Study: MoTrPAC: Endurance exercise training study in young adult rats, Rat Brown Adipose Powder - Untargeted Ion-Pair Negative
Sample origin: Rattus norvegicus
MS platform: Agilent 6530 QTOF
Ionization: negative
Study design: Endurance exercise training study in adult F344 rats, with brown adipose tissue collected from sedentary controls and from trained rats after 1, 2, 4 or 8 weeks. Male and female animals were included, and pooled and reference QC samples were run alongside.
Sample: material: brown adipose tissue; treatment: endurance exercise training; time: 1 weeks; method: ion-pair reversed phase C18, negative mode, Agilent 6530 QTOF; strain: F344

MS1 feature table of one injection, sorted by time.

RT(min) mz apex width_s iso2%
1.27 537.006 2.8e3 4 -
1.29 299.104 5.1e3 5 -
1.29 666.211 4.3e3 3 -
1.29 81.954 3.7e3 7 -
1.29 491.116 3.5e3 4 -
1.29 791.225 3.3e3 3 -
1.29 595.148 2.3e3 4 -
1.30 304.071 4.4e3 7 -
1.30 339.063 3.0e3 7 -
1.30 298.115 2.7e3 7 -
1.30 468.139 2.6e3 4 -
1.32 387.165 1.1e4 5 -
1.32 643.247 7.1e3 4 -
1.32 286.061 3.4e3 11 -
1.32 385.147 2.6e3 8 -
1.34 118.052 9.7e3 7 -
1.34 174.090 8.5e3 5 -
1.34 366.110 8.1e3 4 -
1.34 131.082 6.0e3 5 -
1.34 1045.009 5.7e3 5 -
1.34 714.279 5.4e3 3 -
1.34 426.132 4.6e3 4 -
1.34 472.180 4.4e3 4 -
1.34 334.083 3.8e3 5 -
1.34 89.025 2.6e3 15 -
1.34 664.214 2.5e3 4 -
1.35 327.126 9.7e3 4 -
1.35 283.115 8.3e3 5 -
1.35 189.089 5.7e3 4 -
1.35 277.060 5.3e3 4 -
1.35 166.030 4.4e3 5 -
1.35 454.138 3.7e3 5 -
1.35 157.038 3.0e3 6 -
1.35 430.150 3.0e3 4 -
1.35 634.233 2.4e3 4 -
1.35 424.101 2.3e3 4 -
1.37 114.057 6.2e3 5 -
1.37 169.009 4.5e3 4 -
1.37 360.155 3.3e3 4 -
1.37 355.095 2.9e3 5 -
